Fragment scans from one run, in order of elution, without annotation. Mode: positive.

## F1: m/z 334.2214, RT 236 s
- +++ [50-100%]: 215.1263
- + [0-15%]: 97.1039,107.0870,125.0955,199.1297,202.1037,216.1295,217.1410,334.2177

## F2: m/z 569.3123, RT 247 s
- +++ [50-100%]: 569.3127

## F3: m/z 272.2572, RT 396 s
- +++ [50-100%]: 272.2574
- + [0-15%]: 104.0704

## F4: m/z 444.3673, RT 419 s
- +++ [50-100%]: 307.2609
- ++ [15-50%]: 308.2647,325.2717,444.3661
- + [0-15%]: 95.0858,99.0434,109.1020,133.0993,245.2235,263.2343

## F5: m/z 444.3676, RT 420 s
- +++ [50-100%]: 307.2623
- ++ [15-50%]: 99.0449,245.2253,308.2652,325.2719,444.3664
- + [0-15%]: 95.0858,109.1011,147.1185,263.2361

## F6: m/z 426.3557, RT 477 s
- +++ [50-100%]: 307.2617
- ++ [15-50%]: 308.2648,426.3554
- + [0-15%]: 95.0854,107.0836,109.1023,135.1158,309.2682

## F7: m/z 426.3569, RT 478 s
- +++ [50-100%]: 307.2618
- ++ [15-50%]: 308.2648,426.3564
- + [0-15%]: 93.0713,95.0856,107.0838,109.1007,309.2706

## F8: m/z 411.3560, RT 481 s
- +++ [50-100%]: 153.0538,170.0802
- ++ [15-50%]: 125.0580,152.0702
- + [0-15%]: 124.0746,154.0569,169.0958,187.1084,281.2205,282.2063

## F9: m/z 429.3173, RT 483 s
- +++ [50-100%]: 429.3163
- ++ [15-50%]: 307.2618
- + [0-15%]: 95.0837,135.1133,308.2659,309.2694,322.3059,323.3116,324.3156,427.3559

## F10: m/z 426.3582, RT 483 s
- +++ [50-100%]: 307.2615,322.3088
- ++ [15-50%]: 323.3129,426.3549
- + [0-15%]: 95.0854,109.1010,121.0990,308.2654,309.2675,324.3133

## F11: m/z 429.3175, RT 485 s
- +++ [50-100%]: 429.3173
- ++ [15-50%]: 307.2619,308.2643
- + [0-15%]: 95.0868,99.0414,323.3101,324.3157,427.3575

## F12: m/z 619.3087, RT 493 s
- +++ [50-100%]: 619.3079
- + [0-15%]: 499.3589,500.3600

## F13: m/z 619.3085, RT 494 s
- +++ [50-100%]: 619.3087
- + [0-15%]: 133.0879,499.3585,539.3557

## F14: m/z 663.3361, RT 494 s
- +++ [50-100%]: 663.3351
- + [0-15%]: 543.3864,544.3859,563.4052

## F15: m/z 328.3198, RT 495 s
- +++ [50-100%]: 328.3196
- ++ [15-50%]: 104.0704

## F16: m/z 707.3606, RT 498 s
- +++ [50-100%]: 707.3606
- + [0-15%]: 606.4235,607.4335

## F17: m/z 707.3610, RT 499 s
- +++ [50-100%]: 707.3584
- + [0-15%]: 605.4208,606.4385,607.4260,705.4860

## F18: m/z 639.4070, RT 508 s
- +++ [50-100%]: 639.4043
- + [0-15%]: 553.2921

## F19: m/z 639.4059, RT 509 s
- +++ [50-100%]: 639.4040
- + [0-15%]: 553.2913

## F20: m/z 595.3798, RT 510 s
- +++ [50-100%]: 595.3786
- + [0-15%]: 307.2600

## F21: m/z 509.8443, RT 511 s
- +++ [50-100%]: 507.3268
- ++ [15-50%]: 133.0850,508.3318
- + [0-15%]: 144.0736,177.1103,243.1183,333.1835,375.1975,421.2217,433.1948

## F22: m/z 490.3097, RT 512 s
- +++ [50-100%]: 490.3091
- ++ [15-50%]: 487.3579
- + [0-15%]: 133.0854,166.0884,221.1328,333.1841,377.2152,399.2754,488.3589

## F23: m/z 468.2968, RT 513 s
- +++ [50-100%]: 468.2965
- + [0-15%]: 133.0854,144.0810,166.0880,177.1104,221.1356,289.1609,333.1838,377.2207

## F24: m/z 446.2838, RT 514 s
- +++ [50-100%]: 446.2830
- ++ [15-50%]: 283.2596
- + [0-15%]: 177.1112,284.2654,289.1555,443.3272

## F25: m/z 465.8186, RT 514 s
- +++ [50-100%]: 463.3018
- ++ [15-50%]: 464.3045
- + [0-15%]: 133.0854,144.0730,177.1094,199.0922,289.1567,337.1620,338.1704,377.1863

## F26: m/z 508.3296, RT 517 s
- +++ [50-100%]: 309.2768
- ++ [15-50%]: 310.2812,508.3301
- + [0-15%]: 171.0606,177.1138,379.1608,421.2107

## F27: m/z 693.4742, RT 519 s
- +++ [50-100%]: 693.4753

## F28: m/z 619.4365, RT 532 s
- +++ [50-100%]: 619.4382

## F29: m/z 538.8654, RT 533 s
- +++ [50-100%]: 133.0853,144.0757,177.1104,215.1253,283.2607
- ++ [15-50%]: 166.0861,289.1614,333.1852,377.2177,419.2162

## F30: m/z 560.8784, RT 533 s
- +++ [50-100%]: 133.0863,166.0869,177.1099,221.1376
- ++ [15-50%]: 144.0760,282.2821

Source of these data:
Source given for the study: Homo sapiens
Acquired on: maXis
Health: asthma
Material: child mattress dust
Title: Mattress Dust
Tags: asthma
